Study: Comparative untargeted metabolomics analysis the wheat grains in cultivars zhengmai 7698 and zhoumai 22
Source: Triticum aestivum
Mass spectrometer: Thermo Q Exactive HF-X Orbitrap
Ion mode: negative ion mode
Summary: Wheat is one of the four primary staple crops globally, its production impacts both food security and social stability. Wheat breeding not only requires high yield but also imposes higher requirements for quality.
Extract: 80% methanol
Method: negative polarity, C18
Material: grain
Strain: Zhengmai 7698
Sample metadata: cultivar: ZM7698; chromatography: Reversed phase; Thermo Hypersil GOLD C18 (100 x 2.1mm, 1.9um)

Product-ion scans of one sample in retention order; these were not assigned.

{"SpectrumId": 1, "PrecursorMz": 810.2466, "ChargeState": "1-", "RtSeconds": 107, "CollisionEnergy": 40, "mz": [216.8799, 216.9053, 300.9869, 496.3936, 702.7363], "h": [100, 29, 47, 16, 19]}

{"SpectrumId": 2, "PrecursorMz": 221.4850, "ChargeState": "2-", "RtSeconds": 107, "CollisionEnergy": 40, "mz": [54.2906, 59.0102, 59.0131, 59.4380, 71.0133, 83.0132, 85.0289, 87.0080, 89.0240, 92.9955, 95.9666, 97.0291, 98.0586, 101.0244, 113.0018, 113.0240, 129.0190, 141.0203, 161.0455, 164.3739, 174.9196, 192.9307, 206.0240, 214.3841, 214.4106, 300.9746], "h": [9, 8, 38, 8, 31, 13, 19, 12, 14, 40, 8, 13, 9, 34, 20, 21, 15, 10, 12, 8, 15, 24, 22, 30, 100, 26]}

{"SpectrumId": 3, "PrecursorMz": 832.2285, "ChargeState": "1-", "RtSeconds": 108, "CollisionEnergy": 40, "mz": [98.9943, 300.9748, 455.9576, 709.8496, 709.9718], "h": [22, 100, 23, 28, 43]}

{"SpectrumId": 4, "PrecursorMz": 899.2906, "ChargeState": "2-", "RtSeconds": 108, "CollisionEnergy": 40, "mz": [199.4046, 208.7128, 213.3939, 213.4230, 213.4452, 213.4675, 213.4951, 213.5601, 213.5913, 227.1659, 300.9823, 543.4580, 647.8400, 1379.9694], "h": [9, 9, 11, 44, 100, 51, 13, 11, 9, 9, 60, 11, 12, 12]}

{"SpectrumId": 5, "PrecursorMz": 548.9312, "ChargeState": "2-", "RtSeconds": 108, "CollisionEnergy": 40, "mz": [87.0084, 89.0231, 101.0231, 113.0231, 143.0360, 161.0449, 179.0550, 221.0659, 300.9693, 301.0132, 503.0819, 503.1615], "h": [3, 23, 8, 7, 4, 4, 16, 10, 5, 5, 4, 100]}

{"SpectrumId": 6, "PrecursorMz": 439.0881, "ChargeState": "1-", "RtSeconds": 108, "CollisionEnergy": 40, "mz": [78.9578, 96.9600, 96.9695, 158.0963, 217.9774, 232.1074, 300.9904, 439.0899], "h": [27, 100, 82, 4, 25, 4, 10, 8]}

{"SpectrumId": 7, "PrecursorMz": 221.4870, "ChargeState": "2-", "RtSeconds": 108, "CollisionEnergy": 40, "mz": [55.0179, 59.0130, 62.9843, 71.0130, 71.7775, 72.9925, 81.8783, 83.0131, 85.0288, 89.0235, 92.9953, 101.0241, 113.0016, 113.0234, 122.8946, 129.0196, 131.0354, 131.8324, 161.0459, 174.9178, 192.9304, 206.0226, 217.9439, 217.9835, 300.9798], "h": [23, 100, 21, 69, 20, 25, 24, 34, 55, 30, 75, 80, 73, 52, 33, 31, 31, 21, 49, 34, 64, 43, 30, 30, 44]}

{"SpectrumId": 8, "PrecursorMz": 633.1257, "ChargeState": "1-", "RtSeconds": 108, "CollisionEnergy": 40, "mz": [62.5127, 64.7815, 72.4333, 86.1324, 95.4106, 97.6545, 151.4659, 192.0809, 204.6371, 224.5560, 285.4047, 300.9996], "h": [30, 15, 13, 15, 12, 13, 13, 16, 13, 14, 15, 100]}

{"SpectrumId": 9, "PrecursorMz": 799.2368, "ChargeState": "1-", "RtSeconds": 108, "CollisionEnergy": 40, "mz": [66.9301, 85.0483, 166.9807, 217.7749, 217.8003, 300.9988, 340.0535, 537.9410], "h": [20, 19, 17, 24, 100, 34, 22, 18]}

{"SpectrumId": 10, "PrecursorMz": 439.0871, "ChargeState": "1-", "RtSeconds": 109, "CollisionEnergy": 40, "mz": [56.8958, 78.9580, 96.9597, 96.9692, 136.9836, 300.9708, 301.0145], "h": [4, 24, 100, 95, 4, 18, 11]}

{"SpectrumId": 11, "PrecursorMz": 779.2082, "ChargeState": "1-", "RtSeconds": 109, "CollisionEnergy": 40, "mz": [70.8904, 158.9192, 236.9553, 300.9814, 356.9295, 441.7403, 641.7775, 710.3098], "h": [19, 17, 14, 100, 15, 16, 16, 32]}

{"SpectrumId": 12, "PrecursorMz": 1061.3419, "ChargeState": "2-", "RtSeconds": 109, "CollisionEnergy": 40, "mz": [151.1505, 176.1868, 213.6377, 213.6637, 300.9690, 301.0077, 600.2095, 709.7237, 716.9821, 830.6064, 1044.1075, 1774.1956], "h": [10, 8, 100, 70, 19, 18, 11, 11, 10, 10, 11, 11]}
